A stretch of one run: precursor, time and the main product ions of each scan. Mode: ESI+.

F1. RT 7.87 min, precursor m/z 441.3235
85.1008;7
89.0620;8
97.1067;8
111.1154;7
121.0956;7
127.1528;7
135.1009;9
139.1536;8
144.0773;9
189.1583;7
203.1797;8
329.1827;8
329.2085;8
361.1655;7
381.2910;7
393.2003;8
439.3294;20
441.3178;100

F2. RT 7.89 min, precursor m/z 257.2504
85.1017;15
97.0958;19
103.0702;21
146.1247;22
157.0963;22
167.1451;7
168.1552;20
201.1933;21
202.1854;12
215.0298;20
235.1281;15
239.2998;8
257.2495;100

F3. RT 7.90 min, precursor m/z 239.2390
85.1027;73
95.0863;73
97.0977;95
98.1064;84
99.1202;100
109.1023;75
111.1185;80
128.1039;62
158.9706;87
199.0845;67
199.1435;98
218.0492;80
239.2403;92

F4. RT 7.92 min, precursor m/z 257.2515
95.0825;87
103.0925;100
129.9895;73
215.9327;84
217.1173;83
238.9061;57

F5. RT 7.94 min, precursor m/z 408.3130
83.0826;16
94.0273;16
123.0397;16
150.0904;26
164.1026;20
193.1458;19
221.1782;83
223.2079;16
237.1654;15
250.1769;32
333.2516;15
339.2548;16
348.3286;15
360.3268;30
362.3119;20
376.3137;16
376.3456;17
406.3309;100

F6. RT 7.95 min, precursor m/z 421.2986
161.1283;11
166.0870;9
167.1402;11
191.1870;12
200.9453;10
211.0333;9
216.9226;9
247.1402;9
265.1950;9
294.9332;9
313.2027;10
314.9450;9
321.2061;10
353.3012;15
402.2226;9
409.3587;11
419.2520;19
421.2952;100

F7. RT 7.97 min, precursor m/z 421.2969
90.9731;14
109.1108;19
153.0567;18
178.1638;14
216.9196;15
218.9262;14
287.9546;15
321.1454;15
376.3179;16
377.1721;14
377.3306;18
383.1790;15
386.2746;15
400.2094;17
419.2262;20
419.2622;16
419.3445;27
421.2906;100

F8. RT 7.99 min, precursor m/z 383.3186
95.0853;3
123.1197;5
135.1161;6
137.1323;4
142.1233;10
153.1329;4
165.1671;5
170.1520;3
198.1855;7
212.2064;5
220.2204;3
282.2780;4
303.3064;4
321.3178;15
322.3095;4
338.3424;100
339.3478;22
383.3139;49

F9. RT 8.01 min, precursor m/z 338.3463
97.0782;15
109.1003;27
111.0784;16
111.1218;19
125.1301;13
135.1208;13
139.1468;16
153.1261;17
179.1426;15
191.1814;14
192.1843;14
237.2602;16
261.2523;14
279.2674;15
315.1213;17
321.3190;17
323.2421;18
338.3447;100

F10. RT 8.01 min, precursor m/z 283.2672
95.0903;53
107.9042;73
109.1024;68
111.0778;66
111.1218;65
115.0796;54
121.1040;63
123.1213;49
130.1280;52
139.1163;53
149.1323;64
153.1255;70
154.1322;52
168.1502;66
199.1633;57
205.1935;50
214.2224;48
247.2409;100

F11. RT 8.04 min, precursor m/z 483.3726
97.1029;10
107.0850;6
109.1066;5
125.0959;23
135.0859;5
141.0904;6
171.1034;11
209.1178;5
227.1313;11
239.2376;5
311.2437;6
340.2229;5
359.2549;6
479.2949;5
480.3387;6
481.3637;50
481.8122;5
483.3701;100

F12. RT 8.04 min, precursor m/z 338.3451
93.0750;23
97.1084;27
100.0737;20
128.1063;17
140.1134;14
153.1257;14
169.1660;16
170.1510;20
181.1636;27
225.1805;19
226.1880;15
241.2343;23
261.2619;21
297.2925;17
303.3055;16
321.3116;22
322.3148;21
338.3455;100

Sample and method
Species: Homo sapiens
Mass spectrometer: maXis
Sample: material: phone surface swab; time: 4 months after first collection (Time2); extract: ethanol-water (1:1); method: maXis Impact, ESI positive
Study: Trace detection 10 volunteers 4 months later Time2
